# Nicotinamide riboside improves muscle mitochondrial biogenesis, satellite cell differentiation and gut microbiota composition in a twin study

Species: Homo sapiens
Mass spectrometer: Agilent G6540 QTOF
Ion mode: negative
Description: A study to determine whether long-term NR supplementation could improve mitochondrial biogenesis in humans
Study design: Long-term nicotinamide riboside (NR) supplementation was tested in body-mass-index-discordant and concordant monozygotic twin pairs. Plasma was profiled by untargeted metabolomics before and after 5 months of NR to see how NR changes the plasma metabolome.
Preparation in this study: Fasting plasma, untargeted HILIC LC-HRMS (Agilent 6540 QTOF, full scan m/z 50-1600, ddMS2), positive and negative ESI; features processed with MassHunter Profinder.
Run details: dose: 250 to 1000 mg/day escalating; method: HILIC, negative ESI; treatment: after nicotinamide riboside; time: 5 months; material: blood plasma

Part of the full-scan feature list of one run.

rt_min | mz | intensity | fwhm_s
1.55 | 256.984 | 8.3e2 | 4
1.56 | 490.992 | 1.2e3 | 6
1.56 | 552.995 | 9.9e2 | 7
1.56 | 314.995 | 8.7e2 | 7
1.56 | 549.007 | 8.7e2 | 7
1.57 | 258.997 | 9.4e2 | 10
1.57 | 629.003 | 8.2e2 | 10
1.58 | 444.996 | 9.5e2 | 9
1.58 | 625.001 | 8.7e2 | 14
1.59 | 637.002 | 9.4e2 | 15
1.59 | 240.991 | 9.2e2 | 7
1.60 | 554.992 | 8.7e2 | 9
1.61 | 236.980 | 8.4e2 | 5
1.61 | 312.993 | 8.4e2 | 8
1.61 | 698.995 | 8.3e2 | 5
1.62 | 352.992 | 1.1e3 | 17
1.62 | 581.004 | 9.7e2 | 19
1.62 | 312.990 | 8.8e2 | 5
1.62 | 679.008 | 8.6e2 | 15
1.62 | 212.980 | 8.5e2 | 3
1.62 | 791.008 | 8.4e2 | 26
1.63 | 490.998 | 9.9e2 | 12
1.63 | 711.003 | 9.0e2 | 61
1.63 | 697.005 | 8.7e2 | 15
1.63 | 679.000 | 8.4e2 | 6
1.63 | 775.001 | 8.4e2 | 21
1.63 | 292.991 | 8.3e2 | 7
1.64 | 290.994 | 1.2e3 | 4
1.64 | 418.991 | 1.1e3 | 16
1.64 | 364.992 | 9.3e2 | 13
1.65 | 439.001 | 1.0e3 | 13
1.65 | 250.994 | 1.0e3 | 9
1.65 | 404.991 | 1.0e3 | 4
1.65 | 542.993 | 9.7e2 | 4
1.65 | 730.997 | 8.8e2 | 10
1.65 | 783.008 | 8.5e2 | 13
1.66 | 474.995 | 1.0e3 | 24
1.66 | 889.002 | 9.9e2 | 28
1.66 | 316.992 | 8.8e2 | 20
1.66 | 380.990 | 8.8e2 | 3
1.67 | 458.993 | 1.3e3 | 34
1.67 | 604.998 | 1.2e3 | 6
1.67 | 336.988 | 1.0e3 | 10
1.67 | 346.997 | 8.7e2 | 5
1.68 | 451.000 | 1.1e3 | 6
1.68 | 402.993 | 1.0e3 | 13
1.68 | 640.993 | 9.7e2 | 18
1.68 | 544.988 | 9.4e2 | 4
1.68 | 684.996 | 8.3e2 | 18
1.69 | 569.006 | 9.8e2 | 5
1.69 | 288.995 | 8.8e2 | 15
1.70 | 422.998 | 1.1e3 | 38
1.70 | 428.994 | 9.5e2 | 16
1.70 | 230.989 | 9.1e2 | 13
1.70 | 574.996 | 8.8e2 | 18
1.70 | 236.981 | 8.7e2 | 7
1.70 | 659.009 | 8.6e2 | 6
1.71 | 368.993 | 1.1e3 | 6
1.71 | 689.000 | 9.6e2 | 53
1.71 | 464.995 | 9.2e2 | 8
1.71 | 580.994 | 8.2e2 | 8
1.72 | 309.000 | 1.2e3 | 7
1.72 | 348.996 | 1.0e3 | 7
1.72 | 346.992 | 9.8e2 | 10
1.72 | 354.993 | 9.6e2 | 20
1.72 | 404.997 | 9.2e2 | 9
1.72 | 467.001 | 9.2e2 | 5
1.72 | 360.995 | 9.0e2 | 10
1.72 | 723.003 | 8.9e2 | 14
1.72 | 274.988 | 8.1e2 | 4
1.73 | 426.990 | 1.1e3 | 12
1.73 | 679.001 | 1.0e3 | 26
1.73 | 598.999 | 1.0e3 | 45
1.73 | 630.999 | 9.2e2 | 50
1.73 | 447.002 | 9.1e2 | 18
1.73 | 476.994 | 8.4e2 | 17
1.74 | 637.001 | 9.7e2 | 25
1.74 | 378.997 | 8.9e2 | 13
1.75 | 334.993 | 1.2e3 | 14
1.75 | 256.987 | 9.9e2 | 12
1.75 | 500.993 | 9.1e2 | 9
1.75 | 250.992 | 8.5e2 | 5
1.76 | 468.991 | 1.2e3 | 12
1.76 | 324.993 | 1.1e3 | 28
1.76 | 536.998 | 1.0e3 | 40
1.76 | 725.005 | 8.8e2 | 12
1.77 | 436.991 | 1.1e3 | 18
1.77 | 967.013 | 1.1e3 | 5
1.77 | 578.998 | 1.1e3 | 64
1.77 | 627.002 | 9.9e2 | 62
1.77 | 823.004 | 9.8e2 | 15
1.77 | 465.001 | 9.7e2 | 7
1.77 | 479.001 | 9.1e2 | 8
1.77 | 559.000 | 9.1e2 | 6
1.78 | 294.983 | 1.2e3 | 9
1.78 | 432.996 | 1.2e3 | 35
1.78 | 745.009 | 1.1e3 | 12
1.78 | 528.997 | 1.1e3 | 40
1.78 | 286.994 | 1.0e3 | 7
1.78 | 258.998 | 8.9e2 | 4
1.78 | 568.998 | 8.5e2 | 9
1.79 | 587.007 | 1.0e3 | 7
1.79 | 604.998 | 9.6e2 | 20
1.79 | 540.993 | 9.3e2 | 22
1.80 | 368.986 | 9.4e2 | 6
1.80 | 681.005 | 8.8e2 | 22
1.81 | 338.994 | 1.2e3 | 7
1.81 | 554.998 | 1.0e3 | 34
1.81 | 641.001 | 9.5e2 | 25
1.81 | 380.995 | 8.9e2 | 23
1.81 | 768.999 | 8.7e2 | 13
1.81 | 911.008 | 8.3e2 | 26
1.82 | 560.995 | 1.0e3 | 26
1.82 | 715.005 | 1.0e3 | 28
1.82 | 845.000 | 1.0e3 | 14
1.82 | 563.001 | 9.8e2 | 24
1.82 | 581.001 | 9.5e2 | 13
1.82 | 366.992 | 9.2e2 | 4
1.83 | 412.996 | 9.6e2 | 17
1.83 | 655.001 | 9.6e2 | 21
1.83 | 541.001 | 8.4e2 | 10
1.84 | 506.994 | 1.1e3 | 36
1.84 | 416.996 | 1.1e3 | 31
1.84 | 638.995 | 1.0e3 | 8
1.84 | 444.992 | 9.7e2 | 28
1.84 | 628.996 | 8.9e2 | 9
1.84 | 296.994 | 8.1e2 | 5
1.85 | 197.069 | 1.1e3 | 2
1.85 | 372.999 | 9.5e2 | 9
1.85 | 291.007 | 9.4e2 | 5
1.85 | 448.994 | 8.9e2 | 9
1.85 | 873.008 | 8.6e2 | 15
1.85 | 542.995 | 8.5e2 | 9
1.85 | 658.997 | 8.5e2 | 10
1.86 | 314.989 | 1.2e3 | 5
1.86 | 390.995 | 1.2e3 | 6
1.86 | 394.992 | 1.1e3 | 17
1.86 | 586.999 | 1.0e3 | 92
1.86 | 434.994 | 9.7e2 | 24
1.86 | 510.997 | 9.4e2 | 15
1.86 | 330.992 | 9.4e2 | 28
1.86 | 553.000 | 9.0e2 | 18
1.86 | 825.001 | 8.9e2 | 15
1.86 | 590.994 | 8.7e2 | 4
1.86 | 819.003 | 8.2e2 | 20
1.87 | 356.995 | 1.3e3 | 60
1.87 | 418.996 | 1.2e3 | 17
1.87 | 456.994 | 1.2e3 | 29
1.87 | 435.001 | 1.1e3 | 6
1.87 | 500.999 | 1.0e3 | 24
1.87 | 695.002 | 9.7e2 | 23
1.88 | 499.000 | 1.2e3 | 13
1.88 | 508.993 | 1.1e3 | 27
1.88 | 474.994 | 1.1e3 | 22
1.88 | 663.002 | 1.0e3 | 30
1.88 | 404.999 | 9.8e2 | 9
1.88 | 259.000 | 9.6e2 | 31
1.88 | 414.996 | 9.4e2 | 20
1.88 | 370.995 | 9.4e2 | 22
1.88 | 607.000 | 9.2e2 | 38
1.88 | 647.003 | 9.2e2 | 17
1.88 | 669.005 | 9.1e2 | 18
1.88 | 87.009 | 9.1e2 | 6
1.88 | 365.003 | 9.0e2 | 4
1.88 | 881.007 | 8.7e2 | 13
1.88 | 746.999 | 8.4e2 | 12
1.88 | 392.990 | 8.2e2 | 14
1.89 | 400.999 | 1.2e3 | 7
1.89 | 538.994 | 1.2e3 | 39
1.89 | 587.004 | 1.1e3 | 6
1.89 | 336.992 | 1.1e3 | 22
1.89 | 650.994 | 1.1e3 | 4
1.89 | 388.992 | 1.1e3 | 20
1.89 | 620.998 | 9.6e2 | 49
1.89 | 228.992 | 9.5e2 | 53
1.89 | 608.997 | 9.5e2 | 10
1.89 | 218.991 | 8.8e2 | 4
1.89 | 496.995 | 8.4e2 | 28
1.90 | 420.993 | 1.3e3 | 9
1.90 | 391.000 | 1.2e3 | 4
1.90 | 550.998 | 1.1e3 | 18
1.90 | 399.000 | 9.8e2 | 6
1.90 | 719.003 | 9.6e2 | 31
1.90 | 643.001 | 8.8e2 | 66
1.90 | 789.010 | 8.3e2 | 7
1.91 | 535.000 | 1.2e3 | 23
1.91 | 468.996 | 1.1e3 | 17
1.91 | 567.001 | 1.1e3 | 6
1.91 | 339.004 | 1.0e3 | 4
1.92 | 450.992 | 1.2e3 | 19
1.92 | 466.995 | 1.2e3 | 12
1.92 | 332.997 | 1.1e3 | 45
1.92 | 664.997 | 1.1e3 | 8
1.92 | 602.999 | 1.0e3 | 28
1.92 | 671.000 | 1.0e3 | 24
1.92 | 476.997 | 9.8e2 | 13
1.92 | 775.007 | 8.9e2 | 10
1.92 | 568.992 | 8.6e2 | 6
1.93 | 811.006 | 1.0e3 | 28
1.93 | 625.005 | 9.8e2 | 12
